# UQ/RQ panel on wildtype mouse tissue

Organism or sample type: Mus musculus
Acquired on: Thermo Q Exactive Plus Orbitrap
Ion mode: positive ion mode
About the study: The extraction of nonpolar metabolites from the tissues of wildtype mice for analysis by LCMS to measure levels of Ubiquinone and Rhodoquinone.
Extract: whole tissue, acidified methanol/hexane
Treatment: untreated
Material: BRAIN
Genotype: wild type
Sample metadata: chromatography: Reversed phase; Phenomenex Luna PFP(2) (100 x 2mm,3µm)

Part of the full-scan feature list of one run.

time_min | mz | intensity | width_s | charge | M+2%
9.74 | 605.548 | 3.9e5 | 4 | 1 | -
9.74 | 703.559 | 3.9e5 | 19 | 1 | 25
9.74 | 744.571 | 2.9e5 | 3 | - | -
9.74 | 852.492 | 2.6e5 | 2 | - | -
9.74 | 868.459 | 2.5e5 | 3 | 1 | 99
9.74 | 794.590 | 2.4e5 | 1 | - | -
9.74 | 797.002 | 2.4e5 | 2 | 1 | -
9.74 | 819.490 | 2.4e5 | 1 | - | -
9.74 | 764.815 | 2.4e5 | 6 | - | -
9.74 | 862.486 | 2.3e5 | 1 | - | -
9.74 | 861.457 | 2.2e5 | 4 | - | -
9.74 | 785.604 | 2.1e5 | 3 | - | -
9.74 | 865.981 | 2.0e5 | 2 | - | -
9.74 | 845.458 | 1.7e5 | 2 | - | -
9.74 | 848.974 | 1.7e5 | 2 | - | -
9.74 | 902.495 | 1.7e5 | 2 | - | -
9.74 | 826.464 | 1.6e5 | 2 | - | -
9.74 | 892.975 | 1.5e5 | 2 | - | -
9.74 | 816.011 | 1.5e5 | 1 | - | -
9.74 | 833.957 | 1.4e5 | 1 | - | -
9.74 | 759.430 | 1.4e5 | 4 | - | -
9.74 | 862.975 | 1.3e5 | 3 | 1 | -
9.74 | 836.955 | 1.3e5 | 3 | - | -
9.74 | 808.000 | 1.2e5 | 2 | - | -
9.74 | 764.523 | 3.5e7 | 6 | 1 | -
9.74 | 746.572 | 3.8e6 | 5 | 1 | -
9.74 | 806.572 | 3.2e6 | 14 | 1 | -
9.74 | 810.600 | 3.1e6 | 10 | 1 | -
9.74 | 730.575 | 2.4e6 | 3 | - | -
9.74 | 623.503 | 2.0e6 | 6 | 1 | -
9.74 | 731.587 | 1.3e6 | 7 | - | -
9.74 | 754.575 | 1.0e6 | 4 | - | -
9.74 | 702.544 | 8.5e5 | 5 | - | -
9.74 | 848.458 | 5.8e5 | 3 | - | -
9.74 | 774.610 | 4.5e5 | 3 | - | -
9.74 | 892.465 | 4.3e5 | 3 | - | -
9.74 | 772.591 | 4.2e5 | 4 | - | -
9.74 | 784.000 | 4.1e5 | 3 | - | -
9.74 | 885.452 | 3.2e5 | 2 | 1 | -
9.74 | 789.502 | 3.0e5 | 3 | - | -
